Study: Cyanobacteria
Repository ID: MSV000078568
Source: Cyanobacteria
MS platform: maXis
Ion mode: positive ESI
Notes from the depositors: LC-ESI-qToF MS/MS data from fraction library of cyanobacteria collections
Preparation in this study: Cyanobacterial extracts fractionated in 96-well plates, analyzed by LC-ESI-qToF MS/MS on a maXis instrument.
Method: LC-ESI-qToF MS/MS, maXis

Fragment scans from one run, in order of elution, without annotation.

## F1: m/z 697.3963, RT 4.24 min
# ++++ [> 50 %]
369.258
# +++ [20–50 %]
371.177,370.263,351.248,349.197,295.187
# ++ [5–20 %]
372.177,371.265,350.199,296.188

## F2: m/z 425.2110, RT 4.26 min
# ++++ [> 50 %]
349.197
# +++ [20–50 %]
350.195,235.092
# ++ [5–20 %]
423.228,408.242,379.651,351.205,337.166,299.126,179.107

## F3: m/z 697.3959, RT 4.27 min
# ++++ [> 50 %]
369.261
# +++ [20–50 %]
352.253,351.249,349.198,295.184
# ++ [5–20 %]
685.821,381.130,371.179,370.257,296.191

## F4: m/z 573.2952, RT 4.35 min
# ++++ [> 50 %]
573.292
# +++ [20–50 %]
501.227,373.180,201.112,173.078,155.069
# ++ [5–20 %]
571.359,530.318,374.191,129.055

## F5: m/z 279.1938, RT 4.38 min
# ++++ [> 50 %]
279.190
# +++ [20–50 %]
277.216
# ++ [5–20 %]
277.171,263.240,261.215,232.114,173.133,159.115,137.057,135.112

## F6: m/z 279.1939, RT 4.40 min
# ++++ [> 50 %]
279.191
# +++ [20–50 %]
277.212
# ++ [5–20 %]
277.176,243.209,203.142,173.128,163.107,159.113,149.135,133.100

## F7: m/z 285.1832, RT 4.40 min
# ++++ [> 50 %]
285.182
# ++ [5–20 %]
283.237,265.035,245.139,231.138,223.144,211.210,200.139,141.939,129.067

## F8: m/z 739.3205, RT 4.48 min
# ++++ [> 50 %]
739.309
# ++ [5–20 %]
594.266,547.705,540.254,517.235,407.145,367.257,301.109,275.165,135.113

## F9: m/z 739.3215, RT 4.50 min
# ++++ [> 50 %]
739.313
# ++ [5–20 %]
541.218,369.155
# + [≤ 5 %]
593.257,403.244,340.228,316.221,301.105,217.132,177.090

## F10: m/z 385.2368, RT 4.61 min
# ++++ [> 50 %]
385.233
# +++ [20–50 %]
383.230
# ++ [5–20 %]
325.210,311.155,302.211,290.247,239.086,145.094,138.087,121.068

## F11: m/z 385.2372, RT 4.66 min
# ++++ [> 50 %]
385.234
# ++ [5–20 %]
121.063
# + [≤ 5 %]
383.272,326.230,325.210,295.187,239.082,229.119,173.133,138.093

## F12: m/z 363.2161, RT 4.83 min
# ++++ [> 50 %]
363.212
# +++ [20–50 %]
361.196
# + [≤ 5 %]
347.169,343.652,297.181,218.186,215.154,151.078,144.067,143.084

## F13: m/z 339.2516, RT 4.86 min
# ++++ [> 50 %]
277.178
# +++ [20–50 %]
339.248,278.182
# ++ [5–20 %]
323.203,295.183,293.221,175.110,137.059,135.118,109.099

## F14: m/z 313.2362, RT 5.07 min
# ++++ [> 50 %]
313.233
# ++ [5–20 %]
311.157
# + [≤ 5 %]
311.133,296.292,293.209,273.142,255.165,239.178,199.128,175.186

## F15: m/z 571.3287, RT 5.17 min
# ++++ [> 50 %]
568.407,568.291,406.192,331.181,321.168,280.153,277.117,242.278,209.116,155.089

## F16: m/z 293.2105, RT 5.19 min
# ++++ [> 50 %]
291.192,214.119
# +++ [20–50 %]
279.230,277.215,276.208,275.200,215.124,177.128,159.120
# ++ [5–20 %]
135.117

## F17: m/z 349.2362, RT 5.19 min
# ++++ [> 50 %]
349.234
# ++ [5–20 %]
347.220,325.171,307.157,291.188,283.156,228.113,216.166,170.121,112.111

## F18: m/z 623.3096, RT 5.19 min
# ++++ [> 50 %]
623.301
# ++ [5–20 %]
621.352,620.349,455.198,425.223,319.109,301.963,209.079,175.073,113.061

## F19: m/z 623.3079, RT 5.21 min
# ++++ [> 50 %]
623.304
# ++ [5–20 %]
621.353,620.351,242.283
# + [≤ 5 %]
621.461,618.794,413.230,360.293,354.195,282.239

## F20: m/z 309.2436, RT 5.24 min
# ++++ [> 50 %]
309.240
# ++ [5–20 %]
307.222,307.184,291.240,248.015,205.092,183.100,152.940,147.116,145.100

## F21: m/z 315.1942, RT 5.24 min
# ++++ [> 50 %]
315.192
# +++ [20–50 %]
313.213,117.073
# ++ [5–20 %]
281.284,239.978,189.142,141.070,129.095,125.098,123.083

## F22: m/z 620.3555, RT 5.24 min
# ++++ [> 50 %]
620.352
# +++ [20–50 %]
349.230,318.236
# ++ [5–20 %]
617.430,583.378,564.381,564.291,551.247,550.812,307.156

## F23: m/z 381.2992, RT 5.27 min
# ++++ [> 50 %]
381.294
# ++ [5–20 %]
379.270,340.181,318.277,317.208,277.162,267.156,221.120,217.132,185.123

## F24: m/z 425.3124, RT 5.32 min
# ++++ [> 50 %]
425.309,327.184,309.172
# +++ [20–50 %]
416.302,299.203,290.699,290.199,253.215
# ++ [5–20 %]
416.802,235.206

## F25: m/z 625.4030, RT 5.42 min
# ++++ [> 50 %]
309.171,291.163
# +++ [20–50 %]
625.400,580.398,579.388,373.190,357.202,355.175,327.181,293.205

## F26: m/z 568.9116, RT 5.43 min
# ++++ [> 50 %]
295.214,294.209,293.207
# +++ [20–50 %]
253.216
# ++ [5–20 %]
566.440,425.305,325.148,323.141,297.219,296.215

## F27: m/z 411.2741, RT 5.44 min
# ++++ [> 50 %]
411.270
# +++ [20–50 %]
240.129,156.037
# ++ [5–20 %]
393.258,371.150,355.174,327.181,281.135,269.137,255.116

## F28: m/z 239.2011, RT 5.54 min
# ++++ [> 50 %]
211.203
# +++ [20–50 %]
237.182,155.141,137.130
# ++ [5–20 %]
218.757,216.124,214.219,212.208,206.108,198.109

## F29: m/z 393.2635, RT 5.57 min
# ++++ [> 50 %]
393.259
# +++ [20–50 %]
318.208,317.204
# ++ [5–20 %]
359.194,356.213,311.124,303.153,154.015,151.109,149.134

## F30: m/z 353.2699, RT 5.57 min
# ++++ [> 50 %]
227.125
# +++ [20–50 %]
353.265,351.283,311.123,279.187
# ++ [5–20 %]
317.209,255.235,135.127,121.064,98.065
